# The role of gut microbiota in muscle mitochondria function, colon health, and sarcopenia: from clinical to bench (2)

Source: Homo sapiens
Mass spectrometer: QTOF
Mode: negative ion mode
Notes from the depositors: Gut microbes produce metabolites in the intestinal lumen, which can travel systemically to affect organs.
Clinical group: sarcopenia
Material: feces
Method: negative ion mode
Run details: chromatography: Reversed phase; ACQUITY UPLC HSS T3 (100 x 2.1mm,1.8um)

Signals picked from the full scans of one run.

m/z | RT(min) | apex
261.133 | 3.70 | 4.5e2
540.303 | 3.70 | 4.3e2
208.062 | 3.71 | 7.8e2
983.990 | 3.72 | 3.1e2
141.017 | 3.73 | 6.0e2
159.066 | 3.73 | 4.6e2
599.237 | 3.73 | 4.1e2
564.264 | 3.74 | 6.4e2
255.232 | 3.74 | 4.0e2
349.164 | 3.75 | 4.9e2
225.981 | 3.75 | 4.5e2
281.248 | 3.75 | 3.4e2
384.087 | 3.75 | 3.2e2
145.862 | 3.75 | 3.0e2
504.222 | 3.75 | 9.6e2
544.238 | 3.75 | 8.4e2
531.241 | 3.75 | 7.4e2
366.076 | 3.75 | 7.2e2
481.242 | 3.75 | 5.5e2
566.212 | 3.76 | 4.5e2
166.866 | 3.76 | 4.4e2
173.012 | 3.76 | 3.6e2
181.839 | 3.76 | 2.9e2
259.816 | 3.77 | 1.3e3
164.035 | 3.77 | 1.2e3
527.318 | 3.77 | 8.6e2
120.046 | 3.77 | 6.9e2
206.082 | 3.77 | 5.3e2
256.821 | 3.78 | 3.4e2
127.870 | 3.79 | 1.4e3
291.917 | 3.80 | 1.1e3
387.108 | 3.80 | 8.4e2
201.834 | 3.80 | 8.3e2
103.056 | 3.80 | 6.0e2
119.037 | 3.80 | 5.3e2
250.033 | 3.80 | 4.1e2
258.819 | 3.80 | 3.5e2
119.947 | 3.80 | 3.4e2
483.259 | 3.80 | 3.4e2
544.104 | 3.81 | 4.0e2
232.059 | 3.81 | 3.8e2
254.949 | 3.82 | 3.8e2
253.827 | 3.82 | 3.4e2
219.978 | 3.83 | 1.4e3
194.928 | 3.83 | 9.8e2
268.061 | 3.83 | 4.4e2
316.082 | 3.84 | 1.8e3
312.051 | 3.84 | 7.6e2
203.886 | 3.84 | 4.1e2
178.015 | 3.85 | 1.2e3
200.002 | 3.85 | 4.0e2
184.880 | 3.85 | 2.9e2
497.238 | 3.85 | 1.0e3
548.270 | 3.85 | 7.9e2
858.401 | 3.86 | 1.5e3
223.841 | 3.86 | 6.6e2
225.112 | 3.86 | 4.5e2
195.067 | 3.87 | 4.6e2
231.123 | 3.87 | 3.1e2
131.071 | 3.87 | 2.5e2
543.106 | 3.88 | 1.1e3
361.222 | 3.88 | 6.1e2
515.118 | 3.88 | 4.5e2
157.087 | 3.89 | 8.3e2
517.134 | 3.89 | 4.6e2
186.113 | 3.89 | 4.5e2
513.102 | 3.89 | 3.1e2
323.045 | 3.90 | 4.3e2
233.092 | 3.90 | 3.9e2
309.927 | 3.90 | 3.5e2
307.930 | 3.90 | 3.4e2
217.108 | 3.90 | 1.4e3
305.150 | 3.90 | 6.6e2
385.907 | 3.90 | 6.5e2
584.341 | 3.90 | 6.5e2
499.252 | 3.90 | 5.8e2
351.938 | 3.90 | 3.5e2
558.098 | 3.91 | 1.2e3
557.324 | 3.91 | 7.2e2
349.940 | 3.91 | 6.4e2
387.905 | 3.91 | 5.3e2
501.269 | 3.91 | 4.2e2
247.058 | 3.92 | 1.1e3
215.129 | 3.92 | 5.6e2
238.980 | 3.92 | 5.3e2
263.024 | 3.92 | 4.4e2
429.087 | 3.92 | 3.8e2
392.180 | 3.92 | 3.4e2
983.990 | 3.92 | 3.1e2
283.083 | 3.93 | 1.3e3
290.928 | 3.93 | 8.2e2
225.011 | 3.93 | 6.4e2
300.970 | 3.93 | 4.4e2
289.921 | 3.93 | 3.8e2
315.111 | 3.93 | 3.8e2
292.924 | 3.93 | 3.7e2
166.833 | 3.93 | 3.4e2
285.005 | 3.94 | 1.8e3
135.045 | 3.94 | 1.6e3
474.024 | 3.94 | 1.3e3
323.901 | 3.94 | 1.1e3
265.998 | 3.94 | 9.5e2
351.085 | 3.94 | 7.3e2
586.068 | 3.94 | 6.6e2
519.150 | 3.94 | 6.0e2
405.040 | 3.94 | 5.4e2
372.879 | 3.94 | 4.7e2
459.978 | 3.94 | 3.9e2
148.040 | 3.94 | 3.7e2
483.002 | 3.94 | 3.6e2
467.031 | 3.94 | 1.0e3
386.045 | 3.94 | 1.0e3
92.027 | 3.94 | 8.2e2
93.035 | 3.94 | 6.9e2
716.154 | 3.94 | 6.8e2
392.098 | 3.94 | 6.5e2
91.056 | 3.94 | 4.8e2
370.881 | 3.94 | 4.4e2
610.113 | 3.94 | 3.6e2
416.082 | 3.94 | 3.0e2
445.069 | 3.94 | 2.5e2
187.037 | 3.95 | 1.7e3
528.893 | 3.95 | 8.0e2
193.816 | 3.95 | 6.0e2
301.975 | 3.95 | 4.7e2
321.043 | 3.95 | 4.3e2
466.019 | 3.95 | 4.3e2
229.997 | 3.96 | 1.2e3
201.802 | 3.96 | 1.0e3
187.007 | 3.96 | 9.9e2
482.191 | 3.96 | 9.9e2
530.889 | 3.96 | 7.6e2
367.042 | 3.96 | 3.7e2
431.047 | 3.97 | 1.2e3
128.071 | 3.97 | 4.3e2
231.003 | 3.97 | 3.4e2
366.036 | 3.98 | 8.8e2
322.134 | 3.98 | 7.7e2
413.037 | 3.98 | 5.3e2
375.957 | 3.98 | 4.0e2
251.092 | 3.99 | 9.6e2
600.337 | 3.99 | 6.1e2
317.114 | 3.99 | 5.9e2
615.134 | 3.99 | 5.4e2
617.147 | 3.99 | 4.4e2
405.020 | 3.99 | 3.8e2
351.938 | 3.99 | 3.5e2
983.990 | 3.99 | 3.2e2
1036.992 | 3.99 | 2.9e2
573.318 | 3.99 | 3.8e2
316.913 | 4.00 | 1.7e3
318.909 | 4.00 | 1.6e3
241.049 | 4.00 | 7.6e2
238.074 | 4.00 | 7.3e2
323.161 | 4.00 | 5.5e2
214.030 | 4.00 | 5.5e2
111.076 | 4.00 | 5.1e2
314.062 | 4.00 | 4.6e2
187.861 | 4.00 | 3.1e2
320.906 | 4.01 | 5.8e2
298.946 | 4.01 | 5.3e2
276.020 | 4.01 | 4.6e2
317.035 | 4.01 | 4.4e2
483.259 | 4.01 | 3.8e2
546.187 | 4.02 | 1.8e3
223.841 | 4.02 | 6.8e2
148.077 | 4.02 | 3.8e2
273.170 | 4.02 | 3.7e2
365.078 | 4.02 | 3.6e2
220.846 | 4.02 | 3.6e2
113.989 | 4.02 | 3.0e2
165.912 | 4.02 | 2.7e2
210.077 | 4.02 | 2.6e2
548.269 | 4.03 | 7.0e2
243.898 | 4.03 | 4.5e2
317.150 | 4.03 | 3.8e2
441.249 | 4.03 | 3.3e2
274.985 | 4.03 | 3.2e2
369.190 | 4.03 | 2.7e2
324.119 | 4.04 | 1.3e3
166.865 | 4.04 | 4.7e2
217.851 | 4.04 | 4.1e2
444.222 | 4.04 | 3.6e2
201.889 | 4.04 | 3.6e2
170.884 | 4.04 | 2.9e2
395.143 | 4.04 | 4.0e2
981.015 | 4.04 | 2.6e2
232.059 | 4.05 | 4.6e2
333.145 | 4.06 | 7.8e2
160.040 | 4.06 | 5.0e2
131.037 | 4.06 | 4.0e2
146.061 | 4.07 | 1.5e3
174.056 | 4.07 | 1.5e3
125.874 | 4.07 | 1.5e3
423.118 | 4.07 | 1.3e3
421.103 | 4.07 | 1.3e3
265.046 | 4.07 | 9.6e2
363.098 | 4.07 | 8.8e2
437.097 | 4.07 | 8.3e2
191.046 | 4.07 | 8.1e2
